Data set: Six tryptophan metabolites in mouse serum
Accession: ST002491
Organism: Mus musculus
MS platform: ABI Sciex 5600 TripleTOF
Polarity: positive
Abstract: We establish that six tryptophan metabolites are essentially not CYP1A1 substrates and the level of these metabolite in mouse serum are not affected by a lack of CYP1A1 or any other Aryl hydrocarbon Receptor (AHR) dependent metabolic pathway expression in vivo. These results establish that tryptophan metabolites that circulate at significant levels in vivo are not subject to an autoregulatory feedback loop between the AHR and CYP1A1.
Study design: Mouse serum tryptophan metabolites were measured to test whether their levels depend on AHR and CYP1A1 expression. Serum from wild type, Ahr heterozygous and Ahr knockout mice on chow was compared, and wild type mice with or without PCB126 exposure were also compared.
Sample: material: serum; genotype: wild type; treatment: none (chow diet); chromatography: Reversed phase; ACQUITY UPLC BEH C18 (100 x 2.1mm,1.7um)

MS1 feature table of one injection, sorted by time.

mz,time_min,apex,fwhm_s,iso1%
528.297,13.81,1.1e4,10,-
762.572,13.81,3.1e3,16,-
890.759,13.81,2.8e3,60,-
835.591,13.81,2.7e3,39,-
768.553,13.81,2.6e3,49,-
695.432,13.81,1.7e3,23,-
691.412,13.86,4.2e3,18,52
815.632,13.86,3.5e3,16,-
678.463,13.86,2.7e3,31,62
524.275,13.86,2.6e3,18,-
909.658,13.86,2.5e3,21,-
544.337,13.90,8.3e5,10,-
545.340,13.90,6.0e5,10,8
502.290,13.90,5.3e4,8,24
478.291,13.90,4.2e4,8,25
566.319,13.90,2.5e4,10,36
520.337,13.94,1.9e6,8,-
521.341,13.94,1.6e6,8,7
542.318,13.94,6.9e4,10,29
526.956,13.94,1.1e4,10,-
548.297,13.94,1.1e4,16,-
588.373,13.94,6.5e3,13,-
288.633,13.94,4.6e3,16,-
589.434,13.94,4.3e3,10,-
730.535,13.99,4.5e3,31,-
667.414,13.99,3.5e3,23,-
811.533,13.99,3.3e3,23,-
730.589,13.99,3.0e3,21,-
891.806,13.99,1.8e3,23,-
279.230,13.99,1.6e3,16,-
913.600,13.99,1.5e3,13,-
662.425,13.99,1.5e3,31,-
398.760,14.03,1.9e3,18,-
407.747,14.03,1.9e3,54,-
408.247,14.03,1.6e3,23,81
570.353,14.07,9.3e4,10,-
546.352,14.07,3.8e4,10,-
508.337,14.07,3.1e4,8,-
528.307,14.07,9.1e3,8,-
530.318,14.07,4.6e3,16,-
399.262,14.07,1.8e3,13,-
729.586,14.07,1.6e3,23,-
821.580,14.07,1.5e3,26,-
496.338,14.12,6.6e5,8,-
497.342,14.16,4.7e5,8,6
518.319,14.16,6.5e4,8,-
747.571,14.16,2.7e3,18,-
765.560,14.16,1.9e3,13,-
814.805,14.16,1.7e3,23,-
816.572,14.16,1.5e3,34,-
784.580,14.20,1.1e5,23,43
395.218,14.20,9.0e3,13,-
840.278,14.20,7.3e3,18,-
854.562,14.20,5.2e3,10,-
764.519,14.20,4.6e3,49,-
820.583,14.20,4.5e3,23,-
772.581,14.20,4.4e3,16,38
307.262,14.20,3.6e3,16,-
787.590,14.20,3.6e3,16,-
678.445,14.20,3.4e3,10,-
812.534,14.20,3.3e3,26,-
354.193,14.20,2.7e3,10,-
835.668,14.20,2.0e3,16,-
776.565,14.20,1.9e3,16,-
759.569,14.25,6.4e5,10,13
758.566,14.25,5.8e5,26,-
782.565,14.25,7.8e4,26,-
780.547,14.25,7.1e4,13,55
808.574,14.25,5.5e4,23,-
568.334,14.25,4.1e4,8,33
832.579,14.25,2.3e4,23,62
813.680,14.25,1.6e4,62,62
788.612,14.25,1.6e4,67,67
828.547,14.25,1.5e4,21,78
504.305,14.25,1.1e4,16,-
756.551,14.25,8.9e3,18,-
804.547,14.25,8.9e3,21,72
818.593,14.25,4.1e3,28,68
397.214,14.25,3.9e3,23,-
768.587,14.25,3.4e3,23,-
756.154,14.25,3.1e3,16,-
257.248,14.25,2.6e3,21,-
867.643,14.25,2.5e3,23,-
793.564,14.25,2.4e3,13,-
706.532,14.25,2.3e3,26,-
546.353,14.29,3.4e5,8,34
790.557,14.29,5.8e3,36,-
811.594,14.29,4.0e3,36,-
848.534,14.29,2.4e3,18,-
454.292,14.33,3.2e4,8,31
496.338,14.38,2.0e6,10,31
518.320,14.38,7.8e4,10,-
562.832,14.38,9.1e3,16,-
502.806,14.38,5.9e3,18,-
478.328,14.38,5.8e3,21,-
563.898,14.38,3.9e3,16,-
522.353,14.42,9.6e4,10,32
861.663,14.42,3.0e3,34,-
655.411,14.42,2.8e3,23,53
769.581,14.42,2.4e3,31,-
526.297,14.42,2.0e3,10,-
592.409,14.46,2.1e3,21,-
800.562,14.46,1.9e3,21,-
754.525,14.46,1.4e3,23,-
770.558,14.51,2.5e3,62,-
818.575,14.51,2.2e3,16,-
902.527,14.51,1.5e3,18,-
546.352,14.55,1.6e4,16,-
883.592,14.59,2.7e3,18,-
662.945,14.59,1.9e3,10,104
522.354,14.63,1.3e6,10,42
544.335,14.63,7.6e4,10,26
480.307,14.63,2.5e4,10,-
590.517,14.63,7.3e3,10,-
540.362,14.63,6.8e3,10,-
289.641,14.63,6.4e3,10,-
528.984,14.63,3.6e3,10,-
668.419,14.63,3.5e3,10,77
669.416,14.63,2.2e3,13,109
337.167,14.68,2.1e3,39,-
369.350,14.68,1.8e3,28,-
773.592,14.68,1.7e3,28,-
805.004,14.68,1.5e3,16,-
572.367,14.72,6.6e3,13,50
675.538,14.72,3.7e3,23,42
407.747,14.72,3.2e3,39,-
841.340,14.72,2.7e3,28,-
766.517,14.72,1.5e3,26,-
788.677,14.72,1.4e3,21,-
482.359,14.76,3.7e4,10,-
333.278,14.76,3.8e3,16,-
505.344,14.76,1.7e3,21,-
334.281,14.76,1.5e3,18,-
759.569,14.81,6.3e5,10,-
609.465,14.81,2.1e3,34,-
788.524,14.81,1.6e3,28,-
479.328,14.81,1.5e3,21,-
854.565,14.81,1.4e3,18,-
742.565,14.85,2.0e3,28,-
398.757,14.85,1.7e3,47,-
284.292,14.85,1.7e3,23,-
408.248,14.85,1.5e3,39,-
398.762,14.89,1.8e3,28,-
548.369,14.98,5.6e4,10,-
570.353,14.98,6.4e3,10,-
550.375,14.98,3.1e3,13,-
464.312,14.98,3.0e3,16,-
608.388,14.98,1.6e3,49,-
510.353,15.02,1.1e5,8,29
793.580,15.02,2.7e3,36,73
706.534,15.02,1.4e3,21,-
508.374,15.07,1.8e4,8,-
532.335,15.07,1.3e4,8,30
800.571,15.07,2.4e3,18,-
822.601,15.07,2.3e3,23,-
805.047,15.07,2.0e3,26,-
846.536,15.11,2.0e3,18,-
675.543,15.11,1.4e3,10,-
814.798,15.11,1.3e3,23,-
760.571,15.15,9.1e4,28,19
380.207,15.15,1.1e4,26,29
754.534,15.15,5.4e3,23,39
792.584,15.15,4.0e3,49,-
339.181,15.15,4.0e3,28,-
840.572,15.15,3.1e3,10,-
841.334,15.15,2.8e3,23,-
790.675,15.15,2.7e3,18,-
874.574,15.15,2.5e3,26,-
685.431,15.15,2.2e3,34,-
769.583,15.15,2.2e3,31,-
866.573,15.15,2.2e3,49,-
890.751,15.15,2.1e3,18,-
724.522,15.15,2.0e3,21,-
619.425,15.15,1.7e3,21,-
185.152,15.15,1.6e3,13,-
719.563,15.15,1.6e3,36,-
777.538,15.15,1.5e3,31,-
509.278,15.15,1.5e3,31,-
789.516,15.15,1.5e3,23,-
758.566,15.20,7.8e5,41,-
782.564,15.20,2.9e5,52,43
780.548,15.20,2.0e5,18,48
784.579,15.20,2.0e5,31,48
806.564,15.20,1.3e5,23,53
283.262,15.20,1.3e5,16,22
808.578,15.20,7.0e4,31,43
265.251,15.20,5.8e4,16,19
804.546,15.20,4.5e4,21,55
813.680,15.20,3.9e4,21,41
788.612,15.20,2.3e4,26,48
832.579,15.20,2.0e4,41,53
830.561,15.20,1.7e4,23,46
732.550,15.20,1.7e4,26,53
828.545,15.20,1.7e4,21,56
802.531,15.20,1.2e4,21,-
756.549,15.20,8.1e3,18,56
764.519,15.20,6.9e3,60,79
766.550,15.20,6.6e3,34,77
746.565,15.20,6.6e3,34,65
756.160,15.20,6.3e3,16,25
247.241,15.20,6.2e3,21,27
787.665,15.20,6.2e3,13,-
854.564,15.20,5.7e3,10,66
792.554,15.20,5.4e3,18,-
779.534,15.20,4.5e3,23,-
814.627,15.20,4.3e3,23,67
835.660,15.20,4.1e3,21,53
547.505,15.20,3.8e3,10,-
822.590,15.20,3.4e3,36,40
794.566,15.20,3.2e3,36,-
769.592,15.20,3.2e3,23,-
341.178,15.20,2.8e3,16,-
878.528,15.20,2.5e3,13,-
213.183,15.20,2.4e3,18,-
704.440,15.20,2.2e3,23,-
227.199,15.20,2.1e3,16,-
864.547,15.20,1.8e3,16,-
497.336,15.20,1.6e3,10,-
622.405,15.20,1.5e3,28,-
199.168,15.20,1.5e3,18,-
803.535,15.24,1.0e4,16,-
818.588,15.24,5.3e3,39,59
730.531,15.24,5.0e3,18,26
772.578,15.24,4.6e3,41,58
792.703,15.24,4.4e3,16,-
778.544,15.24,4.0e3,13,-
793.587,15.24,3.3e3,16,-
848.545,15.24,2.9e3,21,-
812.530,15.24,2.9e3,34,-
744.586,15.24,2.8e3,18,-
816.577,15.24,2.5e3,23,-
664.455,15.24,2.5e3,21,-
529.492,15.24,2.4e3,13,-
796.516,15.24,2.3e3,31,-
750.537,15.24,2.3e3,36,59
787.524,15.24,1.9e3,36,-
852.550,15.24,1.9e3,34,-
853.550,15.24,1.8e3,31,-
209.188,15.24,1.7e3,18,-
399.260,15.24,1.6e3,62,-
334.007,15.24,1.5e3,18,-
790.559,15.28,5.8e3,39,-
840.278,15.28,4.6e3,60,-
799.533,15.28,3.8e3,16,-
663.448,15.28,3.2e3,31,-
781.054,15.28,3.2e3,18,-
795.577,15.28,3.1e3,13,76
780.073,15.28,2.5e3,23,-
794.551,15.28,2.5e3,26,-
798.543,15.28,2.3e3,21,-
726.535,15.28,2.0e3,16,-
813.545,15.28,1.8e3,21,-
740.541,15.28,1.8e3,60,-
778.527,15.28,1.7e3,28,-
771.570,15.28,1.6e3,49,-
676.449,15.28,1.4e3,18,-
536.368,15.33,7.1e3,10,-
811.595,15.33,4.5e3,21,-
865.523,15.33,3.1e3,23,-
748.525,15.33,2.5e3,21,-
863.401,15.33,1.8e3,18,-
880.575,15.33,1.7e3,8,-
594.442,15.33,1.7e3,26,-
801.576,15.33,1.5e3,23,-
849.650,15.33,1.4e3,18,-
667.431,15.37,2.6e3,10,-
822.541,15.37,1.7e3,36,57
674.434,15.37,1.7e3,21,38
856.576,15.37,1.5e3,16,-
744.594,15.37,1.4e3,23,-
815.549,15.37,1.4e3,16,-
524.368,15.50,3.1e5,8,30
546.350,15.50,2.6e4,8,26
482.321,15.50,7.0e3,8,-
812.541,15.50,1.6e3,16,-
622.407,15.54,1.6e3,21,-
506.354,15.54,1.5e3,18,-
794.563,15.58,2.6e3,23,-
769.558,15.58,2.1e3,26,-
410.759,15.58,1.4e3,26,-
788.661,15.63,2.1e3,60,-
407.744,15.63,1.7e3,21,-
782.061,15.63,1.4e3,23,-
310.309,15.67,5.9e3,16,23
407.749,15.67,1.5e3,21,67
398.759,15.71,1.6e3,23,-
478.326,15.76,3.7e3,28,26
792.549,15.76,1.8e3,41,-
798.526,15.76,1.5e3,31,-
744.577,15.76,1.5e3,16,-
482.321,15.89,2.9e4,13,29
681.428,15.89,1.8e3,34,-
524.368,15.93,1.5e6,10,39
546.350,15.93,7.2e4,10,27
552.328,15.93,1.1e4,10,62
592.659,15.93,8.7e3,10,-
531.011,15.93,7.1e3,13,-
506.358,15.93,5.9e3,10,-
290.648,15.93,5.4e3,16,-
543.342,15.93,3.9e3,10,-
311.161,15.93,2.9e3,10,47
281.661,15.93,2.5e3,13,-
678.430,15.93,1.5e3,23,-
824.555,15.93,1.5e3,52,-
312.160,15.93,1.4e3,10,-
730.535,15.97,1.4e3,21,-
816.575,16.02,2.6e3,21,-
407.344,16.02,2.1e3,57,49
826.592,16.02,2.0e3,10,-
716.516,16.02,1.8e3,23,-
848.656,16.02,1.5e3,34,-
359.293,16.06,3.3e3,18,-
329.267,16.06,2.4e3,8,-
791.687,16.06,1.4e3,36,-
419.746,16.10,1.9e3,47,81
410.760,16.10,1.5e3,75,-
420.750,16.10,1.5e3,78,-
303.231,16.19,1.3e4,10,-
782.565,16.23,2.7e5,83,-
550.384,16.23,4.1e4,10,31
572.366,16.23,3.6e3,10,-
811.529,16.23,1.7e3,34,-
783.569,16.27,2.2e5,70,-
355.282,16.32,2.8e3,10,-
337.273,16.32,1.5e3,10,-
785.584,16.40,7.0e4,186,-
279.230,16.40,4.0e4,10,20
805.550,16.40,1.4e4,62,-
398.339,16.40,3.6e3,158,-
335.149,16.40,3.0e3,8,-
309.277,16.40,2.5e3,18,33
773.584,16.40,2.2e3,96,-
748.523,16.40,1.8e3,73,-
291.267,16.40,1.6e3,21,-
466.326,16.49,3.0e3,10,-
283.262,16.49,1.6e3,10,-
398.841,16.53,2.0e3,161,-
510.389,16.58,1.1e4,10,21
689.555,16.58,5.2e3,36,50
468.342,16.58,4.0e3,10,-
336.277,16.58,1.7e3,34,47
538.384,16.62,3.8e3,21,-
355.283,16.66,2.5e4,8,28
650.435,16.66,1.5e4,10,35
377.265,16.66,1.2e4,8,-
337.273,16.66,7.5e3,8,-
263.236,16.66,6.3e3,8,-
672.419,16.66,3.0e3,10,52
731.602,16.66,1.6e3,65,-
835.659,16.71,2.3e3,39,-
383.365,16.71,2.1e3,65,-
705.586,16.71,2.1e3,54,-
770.566,16.79,4.5e3,106,-
429.371,16.79,2.4e3,70,-
815.631,16.79,2.0e3,83,-
743.572,16.79,1.6e3,21,-
779.531,16.79,1.5e3,13,-
814.549,16.79,1.4e3,13,-
804.547,16.84,2.8e4,85,-
830.562,16.84,1.6e4,83,53
744.551,16.84,9.2e3,60,-
367.188,16.84,5.0e3,10,20
706.460,16.84,2.4e3,18,50
487.359,16.84,2.1e3,18,-
836.663,16.84,1.6e3,31,-
866.579,16.84,1.4e3,57,-
812.536,16.88,2.3e3,57,51
341.303,16.92,9.2e3,16,21
336.325,16.92,8.1e3,16,28
774.544,16.92,1.6e3,39,-
359.314,16.97,1.1e4,18,25
784.579,17.01,2.7e5,70,-
443.332,17.01,4.0e3,21,-
622.404,17.01,1.4e3,16,-
538.384,17.05,2.6e4,8,35
399.307,17.05,3.0e3,21,-
708.502,17.05,1.5e3,21,-
256.263,17.09,2.0e3,10,-
338.341,17.14,5.6e4,26,24
790.556,17.14,7.4e3,52,47
329.247,17.18,7.9e4,10,21
809.582,17.18,3.0e4,189,-
311.237,17.18,4.2e3,8,-
385.166,17.18,4.0e3,10,26
745.556,17.18,3.7e3,75,-
771.570,17.18,2.4e3,85,-
305.246,17.18,1.8e3,10,-
852.546,17.18,1.5e3,75,-
767.571,17.22,3.4e3,101,-
742.569,17.22,2.0e3,36,-
848.565,17.22,1.4e3,23,-
255.232,17.31,1.3e4,10,17
237.221,17.31,7.4e3,8,18
772.578,17.31,4.9e3,194,-
352.177,17.31,3.4e3,8,28
311.150,17.31,1.8e3,10,-
745.588,17.31,1.5e3,39,-
580.430,17.44,4.0e3,18,31
694.462,17.44,2.7e3,10,29
701.555,17.48,1.0e4,34,43
